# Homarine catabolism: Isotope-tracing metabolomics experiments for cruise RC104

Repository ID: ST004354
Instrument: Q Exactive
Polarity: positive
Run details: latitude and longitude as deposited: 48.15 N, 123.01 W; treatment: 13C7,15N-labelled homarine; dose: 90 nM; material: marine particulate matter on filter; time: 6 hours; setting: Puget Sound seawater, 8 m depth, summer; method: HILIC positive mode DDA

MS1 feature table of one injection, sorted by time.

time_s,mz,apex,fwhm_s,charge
726,249.9581,7.7e3,20,-
727,304.9370,4.5e4,49,-
727,247.9605,3.8e4,44,-
727,199.0416,3.3e4,39,-
727,237.0010,2.6e4,41,-
727,240.0222,1.5e4,44,-
727,361.1534,9.8e3,24,-
727,142.0481,8.1e3,27,-
727,375.1161,7.7e3,26,-
727,290.2689,6.6e3,35,-
728,239.9642,3.9e4,48,-
728,87.0447,3.2e4,14,-
728,157.9795,2.6e4,74,-
728,319.1135,2.3e4,19,-
728,136.0619,2.3e4,35,-
728,140.0044,1.2e4,62,-
728,99.5316,1.1e4,38,-
728,303.9030,9.1e3,45,-
728,162.0761,7.7e3,11,-
728,166.9803,6.7e3,31,-
728,134.0813,6.7e3,23,-
730,76.0764,5.3e4,6,-
730,129.0660,4.5e4,6,-
730,95.0496,3.3e4,16,-
730,144.1020,1.7e4,10,-
730,102.0224,1.7e4,39,-
730,179.9969,1.6e4,63,-
730,141.0064,1.4e4,6,-
730,212.9385,1.2e4,41,-
730,345.9159,1.1e4,44,-
730,117.1389,7.9e3,27,-
730,450.9073,7.5e3,40,-
730,242.9959,7.1e3,13,-
731,362.9275,1.4e4,51,-
731,190.0711,1.1e4,17,-
731,156.9841,9.5e3,23,-
731,175.1230,8.4e3,111,-
731,389.9057,8.1e3,23,-
731,172.9585,6.8e3,17,-
731,136.9463,6.8e3,19,-
733,117.1025,6.7e3,31,-
734,238.0523,1.0e4,17,-
734,115.5574,7.4e3,34,-
736,141.0064,1.4e4,50,-
736,252.9958,1.2e4,20,-
737,254.0297,1.7e4,11,-
737,266.0298,1.5e4,11,-
737,177.9938,1.1e4,8,-
737,256.2635,7.4e3,60,-
737,206.1024,7.2e3,17,-
739,180.0618,5.6e4,15,1
739,226.0499,1.6e4,20,-
739,168.0118,1.4e4,14,-
739,169.0458,1.4e4,20,-
739,274.0686,1.0e4,17,-
739,225.0158,9.0e3,20,-
739,221.0885,8.1e3,11,-
739,295.0366,7.7e3,17,-
739,237.0183,7.5e3,14,-
739,208.1698,7.2e3,9,-
740,175.0714,6.7e4,15,-
740,168.0784,1.7e4,20,-
740,210.0724,1.7e4,20,-
740,83.0152,1.6e4,201,-
740,196.0394,1.2e4,18,-
740,179.0278,9.0e3,21,-
740,245.0619,8.1e3,11,-
740,209.0384,7.5e3,20,-
741,132.0656,6.4e4,18,-
741,232.0508,1.7e4,21,-
741,117.0662,1.3e4,28,-
741,165.0509,1.1e4,17,-
741,275.0723,1.0e4,14,-
741,255.0296,9.6e3,10,-
741,150.0139,9.1e3,7,-
741,297.0542,8.5e3,10,-
741,242.0788,8.4e3,10,-
741,166.0863,7.7e3,11,-
743,135.0604,2.1e4,18,-
743,233.0477,1.8e4,20,-
743,258.0968,1.6e4,17,-
743,373.0041,9.3e3,20,-
743,291.0497,8.0e3,8,-
744,85.0420,5.4e4,15,-
744,308.1162,4.0e4,15,1
744,317.0829,3.2e4,11,-
744,268.0604,3.1e4,18,-
744,106.0687,2.8e4,15,-
744,171.0764,2.7e4,17,-
744,107.0658,2.3e4,18,-
744,134.0633,2.0e4,18,-
744,333.0605,2.0e4,12,-
744,87.0550,1.8e4,17,-
744,161.1285,1.8e4,20,-
744,87.0487,1.6e4,17,-
744,229.0669,1.5e4,18,-
744,217.0702,1.5e4,11,-
744,238.0452,1.4e4,17,-
744,118.0614,1.2e4,10,-
744,257.0997,1.1e4,18,-
